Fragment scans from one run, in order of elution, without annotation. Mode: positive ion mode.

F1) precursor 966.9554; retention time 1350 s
# Ion m/z	rel_int
659.2935	100.0
637.3099	97.7
638.3170	35.2
660.2988	33.9
581.2504	28.6
582.2528	8.0
639.3161	7.7
661.3021	6.1
700.3210	3.1

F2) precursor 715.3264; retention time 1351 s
# Ion m/z	rel_int
637.3110	100.0
581.2458	42.5
638.3158	37.3
669.3363	27.7
582.2506	13.1
670.3474	10.6
659.2920	5.0
639.3207	4.5
613.2753	4.1

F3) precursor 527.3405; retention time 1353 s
# Ion m/z	rel_int
193.1228	100.0
235.0976	75.0
237.1131	52.3
236.1004	17.8
191.1071	15.1
194.1264	11.8
525.3242	7.3
238.1163	7.0
527.3387	3.3
313.2193	2.7

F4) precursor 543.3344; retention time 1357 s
# Ion m/z	rel_int
191.1070	100.0
253.1078	73.0
209.1176	19.4
192.1108	12.7
543.3360	9.2
254.1120	9.2
251.0927	5.8
207.1031	4.8

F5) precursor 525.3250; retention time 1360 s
# Ion m/z	rel_int
235.0977	100.0
193.1227	18.2
236.1006	13.2
237.1127	11.5
525.3249	10.7
191.1068	4.4

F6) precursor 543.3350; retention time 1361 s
# Ion m/z	rel_int
191.1071	100.0
253.1084	72.0
209.1178	17.6
254.1118	11.5
192.1097	9.7
543.3378	9.4
251.0910	4.2
255.1225	2.4

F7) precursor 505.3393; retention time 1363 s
# Ion m/z	rel_int
505.3404	100.0
193.1233	14.6
503.3351	10.5
237.1126	7.0
194.1247	3.6
238.1181	1.6
239.0929	1.2

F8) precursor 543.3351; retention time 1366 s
# Ion m/z	rel_int
191.1069	100.0
253.1081	72.8
209.1183	16.9
192.1104	10.4
254.1114	9.1
543.3376	6.8
251.0916	2.8

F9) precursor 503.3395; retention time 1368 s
# Ion m/z	rel_int
193.1228	100.0
237.1129	46.9
503.3370	14.0
194.1258	9.2
238.1161	6.8
501.3771	4.8
459.3505	3.6
191.1076	3.2

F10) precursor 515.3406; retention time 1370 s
# Ion m/z	rel_int
237.1128	100.0
515.3426	88.5
219.1034	21.2
238.1169	16.7
223.0979	10.7
513.3399	10.1
193.1217	4.3

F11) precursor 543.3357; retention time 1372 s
# Ion m/z	rel_int
191.1073	100.0
253.1083	67.4
209.1180	13.6
251.0925	12.4
192.1104	10.9
207.1023	9.6
254.1118	8.5
543.3363	4.9
252.0969	2.0

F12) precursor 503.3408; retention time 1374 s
# Ion m/z	rel_int
193.1227	100.0
237.1123	50.9
235.0977	34.3
501.3783	29.6
501.3278	14.5
209.0818	12.5
223.1330	11.3
236.1018	9.6
194.1262	9.5
124.0884	7.9

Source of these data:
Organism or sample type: Desmonostoc sp.
Instrument: impact
Strain: Cc2 (strain 142)
Fraction: BB3
Project: Fractionation of strain 142 and 5
